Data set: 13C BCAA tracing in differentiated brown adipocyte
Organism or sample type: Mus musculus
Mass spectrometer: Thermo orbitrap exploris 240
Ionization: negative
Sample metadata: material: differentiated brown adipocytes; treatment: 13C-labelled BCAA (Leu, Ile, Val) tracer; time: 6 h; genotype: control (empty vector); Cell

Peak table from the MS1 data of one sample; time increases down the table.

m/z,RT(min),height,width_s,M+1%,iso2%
217.0659,0.19,8.0e4,16,-,-
201.0712,0.31,1.0e5,2,-,-
203.0822,0.36,9.9e5,4,-,-
217.0659,0.42,8.0e4,9,-,-
217.0659,0.52,8.8e4,4,-,-
293.1798,0.53,8.5e5,1,-,-
146.9084,0.53,5.9e5,1,-,-
87.0087,0.53,4.9e5,1,-,-
114.9363,0.53,4.8e5,1,-,-
305.0822,0.53,4.2e5,2,-,-
417.2104,0.53,2.5e5,3,-,-
124.0074,0.53,2.2e5,1,-,-
269.2487,0.53,2.2e5,1,-,-
229.0508,0.53,2.1e5,2,-,-
242.0519,0.53,1.9e5,1,-,-
253.2174,0.53,1.8e5,1,-,-
137.0245,0.53,1.7e5,1,-,-
134.0473,0.53,1.4e5,18,-,-
79.9568,0.53,1.2e5,2,-,-
115.0401,0.53,1.2e5,5,-,-
101.0244,0.53,1.1e5,2,-,-
147.9466,0.53,8.4e4,2,-,-
210.9997,0.53,7.7e4,13,-,-
465.3044,0.54,1.1e6,1,24,-
187.0071,0.54,1.0e6,1,-,-
397.2264,0.54,9.8e5,1,25,-
337.2364,0.54,9.8e5,2,17,-
279.1637,0.54,9.6e5,1,14,-
209.0853,0.54,8.7e5,1,-,-
172.9914,0.54,8.3e5,1,-,-
353.1999,0.54,7.5e5,1,-,-
365.2670,0.54,7.0e5,2,23,-
232.9248,0.54,6.2e5,2,-,-
126.9051,0.54,6.1e5,4,-,-
309.1745,0.54,5.9e5,1,-,-
195.0696,0.54,4.7e5,1,-,-
227.2019,0.54,3.9e5,3,-,-
179.0561,0.54,3.8e5,2,-,-
281.2488,0.54,3.7e5,3,-,-
411.2420,0.54,3.6e5,1,-,-
161.9136,0.54,3.5e5,4,-,-
239.0774,0.54,3.1e5,4,-,-
88.0040,0.54,3.0e5,3,-,-
117.9288,0.54,2.8e5,11,-,-
310.9022,0.54,2.7e5,9,-,-
367.2157,0.54,2.5e5,1,-,-
421.2265,0.54,2.5e5,1,-,-
367.3578,0.54,2.1e5,2,-,-
425.2577,0.54,1.9e5,1,-,-
323.1901,0.54,1.8e5,1,-,-
337.1330,0.54,1.8e5,1,-,-
311.2958,0.54,1.6e5,4,-,-
368.2414,0.54,1.5e5,3,-,-
114.9342,0.54,1.4e5,5,-,-
75.0088,0.54,1.4e5,23,-,-
292.8915,0.54,1.4e5,7,-,-
256.9612,0.54,1.2e5,1,-,-
381.2315,0.54,1.2e5,1,-,-
419.2389,0.54,1.2e5,4,-,-
171.0275,0.54,7.8e4,4,-,-
317.2510,0.54,7.7e4,3,-,-
465.2892,0.54,7.1e5,2,23,-
156.9909,0.54,5.4e5,16,-,-
424.1774,0.54,4.8e5,2,-,-
181.0540,0.54,4.8e5,3,-,-
316.9363,0.54,4.1e5,2,-,-
314.9390,0.54,3.7e5,2,-,-
258.1219,0.54,3.7e5,3,-,-
156.0014,0.54,2.2e5,9,-,-
469.2841,0.54,1.9e5,1,-,-
200.9865,0.54,1.9e5,4,-,-
279.1273,0.54,1.9e5,3,-,-
495.3363,0.54,1.8e5,2,-,-
168.9893,0.54,1.7e5,1,-,-
481.2996,0.54,1.7e5,4,-,-
437.1769,0.54,1.7e5,1,-,-
440.1516,0.54,1.3e5,2,-,-
136.1075,0.54,1.3e5,5,-,-
156.9985,0.54,1.3e5,11,-,-
356.1709,0.54,1.0e5,3,-,-
234.9215,0.54,7.2e4,4,-,-
410.1616,0.54,9.7e5,3,23,-
248.9734,0.54,6.8e5,2,-,-
441.2527,0.54,6.7e5,2,-,-
421.2029,0.54,6.7e5,2,24,-
73.0295,0.54,3.9e5,48,-,-
226.0182,0.54,3.5e5,2,-,-
455.2684,0.54,3.4e5,2,-,-
201.0708,0.54,3.2e5,4,-,-
94.0047,0.54,2.8e5,7,-,-
202.9773,0.54,2.6e5,2,-,-
495.1397,0.54,2.2e5,2,-,-
489.1904,0.54,2.0e5,2,-,-
213.0154,0.54,1.9e5,2,-,-
243.0334,0.54,1.9e5,2,-,-
160.9567,0.54,1.8e5,2,-,-
201.0228,0.54,1.8e5,3,-,-
116.0354,0.54,1.8e5,13,-,-
223.1009,0.54,1.8e5,1,-,-
186.0773,0.54,1.7e5,12,-,-
217.0177,0.54,1.4e5,4,-,-
282.2520,0.54,1.3e5,3,-,-
162.9537,0.54,1.2e5,2,-,-
215.0019,0.54,1.1e5,4,-,-
377.2364,0.54,1.1e5,1,-,-
385.1393,0.54,1.1e5,2,-,-
280.1170,0.54,8.9e4,4,-,-
113.9910,0.54,8.6e4,4,-,-
188.0025,0.54,8.3e4,2,-,-
381.3733,0.54,8.3e4,1,-,-
81.2962,0.54,7.9e4,2,-,-
179.9890,0.55,7.9e5,12,-,-
651.3763,0.55,4.5e5,2,33,-
673.3578,0.55,3.0e5,2,-,-
305.1761,0.55,2.7e5,2,-,-
423.1610,0.55,2.6e5,3,-,-
182.9887,0.55,2.3e5,13,-,-
383.1425,0.55,2.3e5,3,-,-
286.1353,0.55,2.1e5,4,-,-
213.9638,0.55,1.8e5,3,-,-
277.1811,0.55,1.7e5,2,-,-
81.2968,0.55,1.6e5,2,-,-
687.3737,0.55,1.6e5,2,-,-
72.9931,0.55,1.5e5,5,-,-
239.9703,0.55,1.1e5,9,-,-
121.0885,0.55,1.0e5,4,-,-
235.9536,0.55,9.3e4,3,-,-
80.9168,0.55,9.3e4,6,-,-
491.0146,0.55,9.2e4,5,-,-
155.9609,0.55,8.4e4,5,-,-
255.9923,0.55,8.0e4,4,-,-
212.0023,0.56,9.8e5,3,-,-
396.1460,0.56,8.3e5,3,23,-
623.3448,0.56,6.0e5,3,-,-
637.3605,0.56,5.9e5,3,-,-
467.3046,0.56,5.0e5,3,-,-
183.0119,0.56,4.9e5,3,-,-
659.3425,0.56,4.1e5,3,-,-
409.1454,0.56,2.9e5,3,-,-
236.1089,0.56,2.6e5,2,-,-
426.1357,0.56,2.3e5,4,-,-
475.1747,0.56,2.2e5,3,-,-
412.1199,0.56,2.1e5,3,-,-
149.9946,0.56,1.6e5,13,-,-
135.9710,0.56,1.2e5,11,-,-
183.0089,0.56,1.1e5,2,-,-
161.0455,0.56,7.9e4,23,-,-
243.8995,0.56,7.8e4,6,-,-
379.1558,0.58,8.5e5,3,-,-
382.1302,0.58,5.4e5,3,-,-
337.1846,0.58,4.6e5,4,-,-
202.0897,0.58,3.5e5,7,-,-
158.9391,0.58,3.0e5,13,-,-
111.9473,0.58,2.2e5,12,-,-
239.9974,0.58,1.4e5,3,-,-
153.0227,0.58,1.1e5,5,-,-
309.1532,0.59,8.5e5,4,-,-
323.1690,0.59,6.8e5,4,-,-
169.0142,0.59,4.2e5,3,-,-
617.0799,0.59,3.7e5,3,-,-
283.1376,0.59,3.6e5,3,-,-
305.0234,0.59,1.5e5,9,-,-
96.9601,0.59,1.4e5,11,-,-
547.2620,0.61,8.6e5,3,-,-
203.0021,0.61,8.0e5,4,-,-
295.1374,0.61,7.3e5,3,-,-
167.0381,0.61,6.6e5,5,-,-
285.0440,0.61,5.0e5,6,-,-
126.9530,0.61,2.9e5,5,-,-
326.9907,0.61,2.6e5,4,-,-
154.9989,0.61,2.4e5,4,-,-
91.0220,0.62,8.2e5,3,-,-
166.0405,0.62,7.8e5,3,-,-
297.0474,0.62,7.8e5,3,-,-
561.0726,0.62,4.5e5,3,-,-
569.2437,0.62,4.2e5,3,-,-
149.0096,0.62,4.0e5,3,-,-
179.0381,0.62,3.3e5,7,-,-
114.9947,0.62,3.1e5,4,-,-
416.0216,0.62,2.3e5,5,-,-
135.0759,0.62,2.0e5,5,-,-
493.4053,0.62,1.9e5,5,-,-
91.0209,0.62,1.4e5,3,-,-
116.9209,0.62,9.4e4,12,-,-
233.9243,0.62,7.1e4,5,-,-
266.1195,0.63,8.0e5,3,-,-
281.1251,0.63,3.5e5,4,-,-
483.0792,0.63,2.9e5,3,-,-
251.0597,0.63,2.9e5,4,-,-
119.0171,0.63,2.1e5,24,-,-
292.9462,0.63,2.0e5,5,-,-
451.0917,0.63,1.9e5,3,-,-
188.9863,0.63,1.7e5,6,-,-
138.9707,0.63,1.4e5,12,-,-
212.0749,0.63,1.3e5,6,-,-
112.0517,0.63,1.1e5,18,-,-
154.0371,0.63,8.7e4,10,-,-
172.9579,0.65,1.0e6,5,-,-
224.0280,0.65,9.5e5,3,-,-
203.0746,0.65,9.5e5,4,-,-
